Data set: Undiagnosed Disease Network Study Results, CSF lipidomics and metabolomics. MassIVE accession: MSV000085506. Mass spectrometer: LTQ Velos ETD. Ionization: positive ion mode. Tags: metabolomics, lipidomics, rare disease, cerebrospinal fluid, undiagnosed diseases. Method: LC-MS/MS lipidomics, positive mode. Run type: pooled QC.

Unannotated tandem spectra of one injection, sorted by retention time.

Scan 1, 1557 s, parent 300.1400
73.985 (I=26)
200.119 (I=16)
219.253 (I=12)
222.132 (I=12)
240.176 (I=19)
241.259 (I=7)
242.021 (I=8)
258.208 (I=43)
265.276 (I=22)
282.169 (I=80)
283.211 (I=100)

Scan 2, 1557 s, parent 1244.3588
723.377 (I=9)
956.854 (I=8)
1098.689 (I=8)
1111.035 (I=8)
1112.108 (I=11)
1160.286 (I=17)
1185.830 (I=16)
1186.668 (I=11)
1187.902 (I=7)
1197.954 (I=8)
1198.716 (I=7)
1199.950 (I=10)
1208.772 (I=8)
1209.385 (I=13)
1215.053 (I=10)
1226.943 (I=100)
1228.007 (I=79)
1236.901 (I=11)

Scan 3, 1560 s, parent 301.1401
301.059 (I=1)
301.145 (I=100)
301.187 (I=1)
301.200 (I=1)
301.232 (I=1)

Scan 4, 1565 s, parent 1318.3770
677.331 (I=17)
835.964 (I=20)
837.867 (I=19)
871.686 (I=21)
1174.127 (I=20)
1176.950 (I=27)
1191.890 (I=19)
1259.855 (I=100)
1260.659 (I=23)
1262.128 (I=16)
1268.183 (I=30)
1272.667 (I=29)
1283.566 (I=33)
1285.192 (I=26)
1299.293 (I=23)
1300.968 (I=81)
1301.885 (I=25)
1302.629 (I=37)

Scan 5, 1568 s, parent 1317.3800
854.433 (I=16)
899.625 (I=16)
948.776 (I=17)
983.543 (I=19)
1185.898 (I=36)
1227.082 (I=22)
1231.317 (I=22)
1242.763 (I=32)
1248.547 (I=30)
1266.673 (I=68)
1268.640 (I=23)
1278.881 (I=37)
1280.153 (I=17)
1282.023 (I=31)
1282.650 (I=21)
1299.099 (I=100)
1299.986 (I=50)
1304.237 (I=26)

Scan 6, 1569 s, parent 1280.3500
281.027 (I=35)
283.062 (I=21)
341.025 (I=39)
342.080 (I=24)
343.089 (I=18)
355.037 (I=100)
356.078 (I=66)
357.103 (I=68)
358.146 (I=27)
429.109 (I=81)
430.127 (I=41)
431.116 (I=60)
432.132 (I=29)
503.152 (I=34)
504.303 (I=33)
505.117 (I=39)
506.167 (I=24)
1263.319 (I=23)

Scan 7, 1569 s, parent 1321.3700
807.675 (I=36)
1049.195 (I=17)
1069.697 (I=52)
1118.541 (I=31)
1148.190 (I=17)
1187.792 (I=32)
1232.088 (I=33)
1236.659 (I=29)
1261.830 (I=97)
1266.023 (I=18)
1268.087 (I=7)
1270.431 (I=100)
1271.120 (I=24)
1279.206 (I=17)
1285.824 (I=40)
1302.871 (I=25)
1303.895 (I=98)
1305.034 (I=23)

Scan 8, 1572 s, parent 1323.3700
622.370 (I=27)
735.530 (I=24)
814.784 (I=28)
1139.458 (I=25)
1149.306 (I=17)
1178.957 (I=25)
1191.453 (I=41)
1225.838 (I=22)
1238.947 (I=36)
1252.204 (I=19)
1263.061 (I=43)
1264.716 (I=44)
1266.534 (I=61)
1268.979 (I=23)
1304.314 (I=20)
1305.019 (I=100)
1305.805 (I=48)
1314.397 (I=20)

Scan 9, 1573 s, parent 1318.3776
823.544 (I=7)
967.764 (I=7)
1052.013 (I=10)
1146.194 (I=8)
1220.893 (I=14)
1234.990 (I=17)
1236.058 (I=17)
1251.866 (I=12)
1258.306 (I=24)
1260.870 (I=30)
1263.337 (I=8)
1266.851 (I=7)
1277.923 (I=9)
1283.564 (I=27)
1284.874 (I=19)
1302.077 (I=85)
1302.964 (I=100)
1304.166 (I=14)

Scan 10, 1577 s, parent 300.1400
93.080 (I=10)
106.057 (I=11)
195.209 (I=19)
214.852 (I=17)
225.276 (I=11)
240.123 (I=16)
245.287 (I=42)
254.180 (I=9)
257.221 (I=27)
268.298 (I=34)
283.303 (I=100)

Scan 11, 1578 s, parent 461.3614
83.104 (I=7)
85.113 (I=39)
99.075 (I=46)
113.119 (I=7)
141.081 (I=82)
148.991 (I=14)
155.110 (I=63)
167.065 (I=4)
289.062 (I=100)
303.085 (I=82)
307.112 (I=41)
321.189 (I=32)
403.198 (I=4)
443.307 (I=7)

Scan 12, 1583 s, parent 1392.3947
1068.713 (I=21)
1251.646 (I=30)
1298.471 (I=22)
1329.726 (I=17)
1332.820 (I=12)
1358.161 (I=100)
1360.923 (I=15)
1366.837 (I=7)
1374.644 (I=16)
1375.880 (I=44)

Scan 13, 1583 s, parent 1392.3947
666.269 (I=26)
997.670 (I=5)
1089.850 (I=23)
1236.760 (I=15)
1259.944 (I=26)
1273.168 (I=10)
1318.393 (I=8)
1323.135 (I=9)
1327.239 (I=21)
1328.781 (I=24)
1345.271 (I=8)
1353.784 (I=8)
1356.389 (I=15)
1357.370 (I=9)
1373.127 (I=15)
1374.055 (I=46)
1375.243 (I=100)

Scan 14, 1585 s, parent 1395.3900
835.646 (I=16)
932.029 (I=46)
1033.115 (I=36)
1041.857 (I=17)
1075.021 (I=16)
1143.891 (I=13)
1326.879 (I=12)
1331.911 (I=30)
1334.314 (I=82)
1335.540 (I=91)
1340.293 (I=52)
1352.639 (I=39)
1353.790 (I=36)
1376.800 (I=100)
1378.319 (I=63)

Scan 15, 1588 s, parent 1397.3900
526.657 (I=15)
716.537 (I=15)
750.866 (I=17)
805.679 (I=19)
923.469 (I=17)
1111.353 (I=15)
1144.888 (I=36)
1145.782 (I=33)
1206.413 (I=22)
1264.777 (I=15)
1279.744 (I=35)
1312.115 (I=30)
1343.046 (I=16)
1343.888 (I=23)
1351.037 (I=15)
1361.569 (I=37)
1379.230 (I=100)
1380.062 (I=15)

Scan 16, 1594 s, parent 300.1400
170.971 (I=12)
183.914 (I=9)
196.175 (I=18)
206.208 (I=21)
212.121 (I=11)
239.216 (I=7)
240.037 (I=31)
240.990 (I=25)
244.045 (I=24)
245.086 (I=11)
254.177 (I=9)
256.199 (I=25)
264.297 (I=15)
268.221 (I=41)
274.223 (I=23)
279.306 (I=18)
282.266 (I=44)
283.262 (I=100)

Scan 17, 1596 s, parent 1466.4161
795.833 (I=11)
1097.622 (I=38)
1180.780 (I=24)
1330.157 (I=13)
1344.806 (I=11)
1349.977 (I=61)
1363.164 (I=17)
1405.124 (I=51)
1408.714 (I=22)
1409.932 (I=18)
1415.403 (I=100)
1423.424 (I=15)
1424.742 (I=20)
1428.411 (I=58)
1430.510 (I=34)
1447.487 (I=11)
1449.209 (I=93)
1450.643 (I=16)

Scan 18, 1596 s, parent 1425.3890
147.065 (I=31)
149.045 (I=53)
207.032 (I=36)
221.084 (I=87)
225.043 (I=53)
239.095 (I=22)
266.999 (I=33)
281.051 (I=100)
282.051 (I=18)
285.009 (I=29)
299.061 (I=41)
341.017 (I=66)
342.018 (I=20)
355.069 (I=48)
356.070 (I=17)
359.028 (I=26)
400.984 (I=18)
415.036 (I=19)

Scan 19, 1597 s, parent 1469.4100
742.961 (I=28)
753.492 (I=26)
1073.729 (I=70)
1337.252 (I=46)
1350.688 (I=54)
1353.758 (I=96)
1370.309 (I=41)
1382.642 (I=37)
1386.297 (I=23)
1393.601 (I=38)
1405.062 (I=28)
1405.725 (I=29)
1408.748 (I=100)
1416.768 (I=43)
1426.971 (I=98)
1450.322 (I=57)
1451.161 (I=92)
1452.031 (I=88)

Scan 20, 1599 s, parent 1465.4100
627.630 (I=35)
813.502 (I=43)
1109.106 (I=100)
1117.035 (I=100)
1137.867 (I=72)
1341.702 (I=47)
1376.363 (I=71)
1400.139 (I=53)
1402.777 (I=44)
1404.269 (I=100)
1410.719 (I=50)
1420.703 (I=43)
1428.493 (I=68)
1434.069 (I=91)
1445.687 (I=67)
1446.560 (I=52)
1447.467 (I=63)
1448.099 (I=90)

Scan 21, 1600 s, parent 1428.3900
325.021 (I=21)
327.006 (I=15)
341.173 (I=54)
342.058 (I=26)
343.090 (I=24)
355.085 (I=97)
356.057 (I=59)
357.063 (I=52)
358.176 (I=15)
415.050 (I=15)
429.095 (I=100)
430.057 (I=73)
431.078 (I=79)
432.215 (I=28)
503.121 (I=39)
504.152 (I=36)
505.158 (I=48)
506.067 (I=24)

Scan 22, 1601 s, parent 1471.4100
708.029 (I=23)
744.294 (I=20)
817.606 (I=24)
1024.998 (I=19)
1301.314 (I=20)
1323.971 (I=22)
1335.305 (I=25)
1339.229 (I=24)
1340.139 (I=23)
1412.866 (I=48)
1414.467 (I=30)
1417.148 (I=22)
1426.996 (I=79)
1427.875 (I=37)
1440.619 (I=33)
1442.227 (I=32)
1453.396 (I=100)
1454.402 (I=23)

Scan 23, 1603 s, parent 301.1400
153.083 (I=1)
170.921 (I=1)
189.102 (I=2)
199.023 (I=1)
241.291 (I=1)
245.207 (I=1)
256.965 (I=1)
269.162 (I=1)
270.047 (I=1)
283.045 (I=2)
284.035 (I=3)
301.137 (I=100)

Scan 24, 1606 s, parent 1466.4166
899.662 (I=19)
961.540 (I=19)
1160.634 (I=27)
1306.008 (I=23)
1362.628 (I=21)
1377.083 (I=33)
1384.547 (I=20)
1406.980 (I=52)
1408.150 (I=26)
1409.034 (I=60)
1410.972 (I=27)
1421.250 (I=21)
1425.888 (I=32)
1432.134 (I=81)
1436.007 (I=22)
1448.947 (I=100)
1450.148 (I=88)
1458.065 (I=28)

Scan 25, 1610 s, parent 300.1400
80.941 (I=7)
98.084 (I=40)
122.055 (I=9)
172.101 (I=23)
189.138 (I=25)
200.157 (I=17)
206.108 (I=7)
227.013 (I=12)
240.233 (I=58)
245.127 (I=26)
245.962 (I=12)
255.059 (I=18)
264.244 (I=17)
282.068 (I=28)
283.235 (I=100)

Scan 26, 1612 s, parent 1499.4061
147.065 (I=27)
149.044 (I=67)
207.031 (I=31)
221.084 (I=83)
222.084 (I=17)
225.042 (I=61)
239.094 (I=18)
266.999 (I=37)
281.050 (I=100)
282.053 (I=21)
285.009 (I=34)
299.061 (I=42)
326.965 (I=17)
341.017 (I=60)
342.019 (I=20)
355.070 (I=47)
359.028 (I=27)
415.035 (I=14)

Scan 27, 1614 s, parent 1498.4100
324.938 (I=16)
327.024 (I=5)
341.066 (I=38)
355.029 (I=83)
369.141 (I=7)
415.101 (I=12)
429.005 (I=100)
503.011 (I=52)
577.130 (I=7)

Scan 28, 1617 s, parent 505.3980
221.141 (I=16)
222.069 (I=14)
223.203 (I=12)
253.048 (I=100)
269.126 (I=11)
281.130 (I=54)
282.192 (I=35)
283.084 (I=62)
301.256 (I=17)
415.121 (I=9)
417.038 (I=57)
421.261 (I=9)
447.229 (I=30)
461.434 (I=13)
463.155 (I=12)
487.480 (I=52)
488.368 (I=36)
496.952 (I=57)

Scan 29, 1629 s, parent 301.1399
138.986 (I=6)
186.027 (I=10)
199.174 (I=14)
240.224 (I=100)
245.087 (I=56)
259.125 (I=6)
265.005 (I=7)
283.150 (I=46)
284.194 (I=10)
285.007 (I=5)

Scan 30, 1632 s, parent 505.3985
253.128 (I=96)
254.166 (I=9)
267.068 (I=15)
269.033 (I=27)
281.033 (I=15)
283.003 (I=12)
389.216 (I=10)
415.078 (I=9)
417.185 (I=24)
429.296 (I=18)
445.124 (I=26)
446.408 (I=19)
447.149 (I=26)
469.426 (I=25)
486.859 (I=15)
487.538 (I=37)
488.430 (I=100)
497.004 (I=60)

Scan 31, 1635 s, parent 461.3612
83.073 (I=7)
85.062 (I=45)
99.087 (I=40)
141.103 (I=85)
149.056 (I=12)
155.097 (I=71)
287.953 (I=5)
289.138 (I=100)
303.072 (I=85)
307.114 (I=40)
321.160 (I=31)
443.201 (I=9)

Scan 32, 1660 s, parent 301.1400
130.101 (I=6)
171.033 (I=5)
195.140 (I=11)
240.300 (I=100)
241.181 (I=10)
245.078 (I=19)
255.258 (I=9)
282.345 (I=4)
283.200 (I=14)
284.264 (I=22)

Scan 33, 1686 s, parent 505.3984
252.962 (I=30)
269.115 (I=10)
293.282 (I=6)
389.065 (I=8)
431.509 (I=7)
443.350 (I=10)
445.051 (I=9)
446.245 (I=10)
447.243 (I=12)
461.074 (I=13)
463.091 (I=7)
469.312 (I=11)
470.307 (I=6)
486.660 (I=7)
487.396 (I=57)
488.448 (I=71)
497.086 (I=41)
505.404 (I=100)

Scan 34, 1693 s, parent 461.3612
83.102 (I=7)
99.085 (I=40)
113.106 (I=8)
141.124 (I=84)
148.997 (I=11)
155.159 (I=58)
289.122 (I=100)
303.091 (I=83)
307.164 (I=43)
321.177 (I=28)
401.091 (I=5)
443.388 (I=7)

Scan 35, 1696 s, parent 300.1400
95.115 (I=11)
105.098 (I=8)
131.984 (I=13)
175.126 (I=8)
200.157 (I=11)
223.142 (I=7)
226.273 (I=22)
243.272 (I=12)
244.203 (I=16)
245.070 (I=41)
257.218 (I=21)
258.258 (I=9)
264.141 (I=19)
267.020 (I=13)
272.129 (I=26)
282.261 (I=72)
283.268 (I=100)
287.284 (I=7)

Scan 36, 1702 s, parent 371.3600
135.067 (I=30)
149.106 (I=34)
161.169 (I=35)
162.129 (I=37)
176.128 (I=37)
190.163 (I=37)
204.242 (I=43)
216.228 (I=48)
230.173 (I=32)
234.203 (I=39)
243.160 (I=45)
244.194 (I=100)
245.190 (I=45)
258.270 (I=57)
259.178 (I=42)
260.220 (I=59)
274.251 (I=50)
288.231 (I=48)

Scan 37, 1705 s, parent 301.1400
171.197 (I=6)
175.188 (I=4)
188.971 (I=28)
240.245 (I=100)
240.884 (I=6)
245.217 (I=33)
259.292 (I=7)
282.248 (I=22)
283.251 (I=23)
284.142 (I=13)

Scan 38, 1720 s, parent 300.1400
98.088 (I=15)
170.174 (I=8)
185.119 (I=11)
189.052 (I=12)
194.054 (I=5)
199.249 (I=12)
202.038 (I=20)
224.192 (I=20)
256.082 (I=18)
259.327 (I=17)
282.198 (I=54)
283.175 (I=100)

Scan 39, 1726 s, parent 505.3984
253.036 (I=36)
269.038 (I=19)
285.187 (I=12)
334.049 (I=11)
379.127 (I=11)
385.106 (I=14)
390.242 (I=11)
405.457 (I=12)
420.869 (I=14)
445.328 (I=49)
446.116 (I=16)
447.263 (I=76)
461.501 (I=14)
469.394 (I=11)
487.346 (I=100)
488.268 (I=84)
496.995 (I=86)
499.866 (I=10)

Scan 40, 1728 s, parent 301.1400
300.995 (I=1)
301.076 (I=1)
301.090 (I=1)
301.145 (I=100)
301.182 (I=1)
301.200 (I=1)
301.249 (I=1)

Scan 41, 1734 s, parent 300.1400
111.113 (I=26)
142.101 (I=9)
162.029 (I=31)
189.208 (I=28)
198.017 (I=8)
202.153 (I=47)
218.218 (I=24)
232.269 (I=12)
244.146 (I=54)
245.220 (I=26)
248.117 (I=11)
254.203 (I=18)
270.219 (I=6)
273.320 (I=18)
283.303 (I=100)

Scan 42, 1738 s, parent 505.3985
184.018 (I=15)
252.977 (I=23)
268.831 (I=16)
393.295 (I=24)
398.812 (I=13)
415.089 (I=22)
429.273 (I=15)
445.241 (I=18)
446.093 (I=22)
447.172 (I=38)
448.267 (I=18)
461.333 (I=19)
476.398 (I=14)
487.519 (I=100)
488.319 (I=84)
496.589 (I=68)
497.405 (I=14)
499.474 (I=16)

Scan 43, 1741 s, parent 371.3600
135.123 (I=39)
149.123 (I=36)
161.155 (I=37)
162.175 (I=48)
176.163 (I=42)
190.183 (I=38)
204.178 (I=47)
216.202 (I=40)
234.250 (I=39)
243.210 (I=46)
244.231 (I=100)
245.242 (I=41)
258.233 (I=64)
259.275 (I=50)
260.230 (I=63)
261.298 (I=36)
274.287 (I=51)
288.294 (I=48)

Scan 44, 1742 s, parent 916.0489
579.539 (I=85)
580.513 (I=11)
613.967 (I=11)
614.765 (I=98)
642.147 (I=14)
642.808 (I=100)

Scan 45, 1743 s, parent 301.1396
105.075 (I=1)
121.001 (I=2)
161.132 (I=3)
163.174 (I=2)
177.100 (I=1)
179.128 (I=1)
203.119 (I=3)
205.142 (I=1)
217.082 (I=3)
218.175 (I=2)
241.185 (I=1)
242.244 (I=3)
245.210 (I=8)
258.210 (I=1)
259.114 (I=1)
283.198 (I=4)
284.238 (I=1)
301.141 (I=100)

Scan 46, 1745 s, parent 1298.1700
1044.915 (I=9)
1166.091 (I=9)
1168.723 (I=12)
1238.374 (I=9)
1249.017 (I=14)
1262.565 (I=10)
1267.237 (I=14)
1279.167 (I=100)
1280.980 (I=27)
1282.187 (I=44)

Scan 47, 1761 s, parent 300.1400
105.975 (I=2)
161.941 (I=6)
163.122 (I=2)
171.139 (I=9)
208.024 (I=4)
219.141 (I=2)
240.145 (I=6)
245.136 (I=13)
258.269 (I=2)
265.303 (I=8)
268.248 (I=5)
283.143 (I=30)
300.141 (I=100)

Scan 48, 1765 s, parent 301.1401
301.074 (I=1)
301.145 (I=100)
301.183 (I=1)
301.200 (I=1)
301.249 (I=1)
301.264 (I=1)

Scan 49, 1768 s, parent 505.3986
174.066 (I=11)
261.295 (I=11)
385.246 (I=13)
387.067 (I=12)
389.086 (I=18)
437.174 (I=8)
445.268 (I=52)
446.152 (I=19)
447.169 (I=36)
448.122 (I=12)
449.327 (I=9)
463.349 (I=12)
487.262 (I=67)
488.382 (I=48)
489.157 (I=13)
496.841 (I=100)
497.519 (I=14)
500.012 (I=13)

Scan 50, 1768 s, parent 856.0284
283.263 (I=14)
284.266 (I=1)
311.294 (I=18)
312.298 (I=2)
536.539 (I=27)
537.543 (I=5)
555.557 (I=1)
570.753 (I=2)
571.759 (I=14)
572.762 (I=2)
598.784 (I=2)
599.790 (I=10)
600.794 (I=1)
856.030 (I=100)

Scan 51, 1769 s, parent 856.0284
283.220 (I=19)
311.255 (I=28)
536.508 (I=100)
537.517 (I=11)
570.743 (I=13)
571.709 (I=56)
598.752 (I=10)
599.750 (I=42)

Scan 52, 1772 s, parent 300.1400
109.038 (I=30)
178.080 (I=15)
199.111 (I=15)
240.004 (I=46)
241.099 (I=10)
242.304 (I=20)
245.198 (I=100)
254.087 (I=38)
280.863 (I=21)
283.255 (I=84)

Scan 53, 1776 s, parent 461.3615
85.089 (I=39)
99.067 (I=45)
113.136 (I=7)
141.112 (I=76)
148.991 (I=10)
155.103 (I=63)
289.048 (I=100)
303.088 (I=84)
307.113 (I=36)
321.157 (I=33)
401.087 (I=5)
403.204 (I=6)
443.395 (I=7)

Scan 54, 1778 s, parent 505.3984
253.134 (I=18)
269.076 (I=19)
387.283 (I=11)
389.134 (I=8)
420.019 (I=12)
421.058 (I=6)
433.221 (I=6)
444.661 (I=7)
445.356 (I=24)
446.423 (I=13)
447.203 (I=16)
448.205 (I=7)
461.222 (I=7)
469.273 (I=13)
487.432 (I=34)
488.453 (I=34)
497.076 (I=47)
505.398 (I=100)

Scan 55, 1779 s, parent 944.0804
607.615 (I=49)
608.523 (I=6)
642.182 (I=15)
642.818 (I=100)

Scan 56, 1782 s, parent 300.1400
99.038 (I=17)
112.109 (I=11)
156.103 (I=13)
168.103 (I=32)
194.208 (I=6)
218.967 (I=11)
239.968 (I=9)
240.943 (I=22)
245.247 (I=34)
256.305 (I=82)
258.204 (I=14)
282.282 (I=41)
283.246 (I=100)

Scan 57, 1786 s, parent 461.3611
83.112 (I=7)
85.071 (I=37)
99.082 (I=44)
141.089 (I=77)
148.970 (I=13)
155.097 (I=58)
289.085 (I=100)
303.190 (I=66)
307.126 (I=39)
321.209 (I=31)
401.208 (I=5)
403.229 (I=4)
443.285 (I=7)

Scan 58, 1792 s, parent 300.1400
93.127 (I=8)
241.171 (I=43)
243.101 (I=84)
245.251 (I=21)
257.079 (I=52)
282.106 (I=70)
283.244 (I=100)

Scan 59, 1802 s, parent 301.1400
185.075 (I=14)
195.034 (I=18)
213.246 (I=11)
244.291 (I=17)
245.153 (I=100)
282.056 (I=28)
283.151 (I=19)

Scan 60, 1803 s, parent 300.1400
214.108 (I=10)
240.079 (I=38)
243.231 (I=50)
244.898 (I=37)
282.251 (I=100)
283.264 (I=27)

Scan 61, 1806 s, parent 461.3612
83.104 (I=7)
85.084 (I=37)
113.141 (I=7)
141.088 (I=80)
148.980 (I=11)
155.119 (I=52)
289.079 (I=100)
303.060 (I=81)
307.164 (I=36)
321.177 (I=30)
401.267 (I=5)
403.096 (I=5)
443.297 (I=9)

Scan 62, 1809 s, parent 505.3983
252.950 (I=25)
365.305 (I=15)
387.218 (I=39)
388.021 (I=20)
389.261 (I=30)
399.481 (I=19)
419.919 (I=31)
431.146 (I=22)
445.183 (I=47)
446.145 (I=27)
447.125 (I=42)
448.289 (I=19)
463.424 (I=16)
469.414 (I=25)
487.298 (I=100)
488.231 (I=99)
496.792 (I=80)
497.450 (I=27)

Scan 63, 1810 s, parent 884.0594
311.294 (I=36)
312.298 (I=7)
564.572 (I=27)
565.575 (I=11)
599.790 (I=29)
600.794 (I=9)
617.801 (I=2)
884.062 (I=100)

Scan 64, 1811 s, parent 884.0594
311.318 (I=42)
564.581 (I=100)
565.551 (I=13)
573.754 (I=5)
598.797 (I=24)
599.772 (I=89)
600.707 (I=5)

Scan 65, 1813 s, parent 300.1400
97.988 (I=23)
128.101 (I=11)
166.987 (I=13)
171.042 (I=100)
189.035 (I=11)
190.243 (I=29)
214.065 (I=13)
245.250 (I=29)
254.264 (I=15)
257.123 (I=10)
282.191 (I=87)
283.148 (I=17)
288.130 (I=10)

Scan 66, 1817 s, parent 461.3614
83.111 (I=8)
85.103 (I=39)
99.101 (I=46)
141.086 (I=77)
149.053 (I=10)
155.121 (I=64)
289.111 (I=100)
303.080 (I=87)
307.123 (I=39)
321.196 (I=32)
401.155 (I=5)
403.122 (I=7)
443.372 (I=10)

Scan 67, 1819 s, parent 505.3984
253.069 (I=27)
269.015 (I=19)
310.370 (I=11)
321.099 (I=21)
385.086 (I=12)
386.966 (I=60)
389.666 (I=13)
420.323 (I=13)
421.034 (I=17)
445.158 (I=45)
446.154 (I=25)
447.272 (I=88)
463.214 (I=18)
469.230 (I=26)
470.132 (I=18)
487.321 (I=100)
488.248 (I=93)
497.050 (I=88)

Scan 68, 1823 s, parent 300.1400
212.255 (I=19)
225.013 (I=37)
245.157 (I=63)
282.203 (I=15)
283.197 (I=100)

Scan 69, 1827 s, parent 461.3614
85.078 (I=37)
99.118 (I=45)
113.029 (I=9)
141.120 (I=88)
149.069 (I=11)
155.149 (I=59)
167.078 (I=4)
289.074 (I=100)
303.101 (I=84)
307.158 (I=42)
321.135 (I=30)
401.123 (I=5)
403.112 (I=9)
443.355 (I=7)

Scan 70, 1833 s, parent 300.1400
123.140 (I=21)
168.087 (I=19)
222.824 (I=27)
238.190 (I=27)
239.893 (I=24)
242.932 (I=31)
245.219 (I=42)
256.115 (I=20)
257.227 (I=17)
259.042 (I=13)
281.240 (I=25)
283.322 (I=100)

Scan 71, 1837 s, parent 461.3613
85.072 (I=41)
99.095 (I=40)
113.123 (I=8)
141.113 (I=71)
149.011 (I=12)
155.143 (I=64)
289.099 (I=100)
303.080 (I=89)
307.184 (I=39)
321.215 (I=35)
401.262 (I=4)
403.217 (I=6)
443.413 (I=8)

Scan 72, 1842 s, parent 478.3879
167.989 (I=17)
277.245 (I=9)
362.053 (I=9)
392.897 (I=11)
397.139 (I=16)
418.209 (I=31)
419.189 (I=44)
420.118 (I=42)
421.083 (I=29)
433.354 (I=40)
437.272 (I=12)
442.694 (I=15)
446.269 (I=10)
447.333 (I=95)
460.211 (I=100)
461.296 (I=87)
462.437 (I=12)
469.121 (I=21)

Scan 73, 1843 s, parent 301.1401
240.248 (I=100)
243.106 (I=10)
245.181 (I=38)
273.339 (I=5)
283.107 (I=38)
284.180 (I=11)

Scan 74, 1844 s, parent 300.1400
169.198 (I=36)
189.114 (I=8)
212.190 (I=11)
241.176 (I=28)
245.066 (I=69)
252.169 (I=31)
254.075 (I=25)
272.339 (I=18)
282.162 (I=100)
283.272 (I=53)
284.933 (I=11)
